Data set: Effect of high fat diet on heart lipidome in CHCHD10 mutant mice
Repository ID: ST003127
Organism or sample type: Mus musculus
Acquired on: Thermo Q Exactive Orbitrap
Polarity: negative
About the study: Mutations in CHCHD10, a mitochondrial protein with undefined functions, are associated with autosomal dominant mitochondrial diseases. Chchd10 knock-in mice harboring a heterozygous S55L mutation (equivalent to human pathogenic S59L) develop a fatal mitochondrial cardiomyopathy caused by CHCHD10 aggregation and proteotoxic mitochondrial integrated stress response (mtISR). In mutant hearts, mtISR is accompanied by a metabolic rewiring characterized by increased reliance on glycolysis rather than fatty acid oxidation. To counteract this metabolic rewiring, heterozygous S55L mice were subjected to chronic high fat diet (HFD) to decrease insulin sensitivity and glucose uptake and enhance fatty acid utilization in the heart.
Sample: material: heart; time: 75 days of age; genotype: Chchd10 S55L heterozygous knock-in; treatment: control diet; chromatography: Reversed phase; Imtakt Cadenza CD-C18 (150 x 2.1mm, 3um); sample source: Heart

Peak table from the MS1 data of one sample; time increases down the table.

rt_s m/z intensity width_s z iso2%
1090 785.5089 3.0e5 9 - -
1090 1565.9612 2.7e5 53 - -
1090 1247.7985 1.8e5 7 - -
1090 806.4784 1.4e5 9 - -
1090 894.5858 1.4e5 6 - -
1090 801.5509 1.4e5 10 - -
1090 1562.0785 1.4e5 7 1 -
1090 907.6257 1.4e5 15 - -
1090 852.4716 1.3e5 9 - -
1092 672.4976 5.6e5 8 - -
1092 1524.1001 3.2e5 8 1 -
1092 694.9941 2.5e5 45 - -
1092 1279.8253 1.9e5 8 - -
1092 1476.0412 1.9e5 5 1 -
1092 1496.0454 1.2e5 7 - -
1092 722.0035 6.1e4 8 - -
1093 867.5956 5.1e5 9 1 -
1093 813.5848 5.0e5 10 - -
1093 1498.0654 4.7e5 9 1 -
1093 769.5353 3.7e5 6 1 30
1093 1572.1225 2.8e5 7 1 -
1093 860.5393 2.6e5 13 - -
1093 1506.0876 1.8e5 8 1 -
1093 914.5395 1.6e5 6 - -
1093 1588.0884 1.5e5 5 - -
1093 473.2822 1.3e5 16 - -
1093 934.6482 1.1e5 6 - -
1093 602.8917 5.7e4 9 - -
1094 1237.7783 4.7e5 10 1 29
1094 1597.1274 1.9e5 5 - -
1094 249.9776 1.5e5 18 - -
1094 820.5114 1.3e5 9 - -
1095 1598.1312 3.9e5 6 1 -
1095 1526.1108 1.8e5 10 - -
1096 591.5223 2.9e5 7 - -
1096 931.5539 2.8e5 8 - -
1097 1253.0535 5.6e5 8 1 21
1097 675.4973 3.6e5 8 1 -
1097 1532.1054 2.7e5 14 - -
1097 934.5345 2.3e5 7 - -
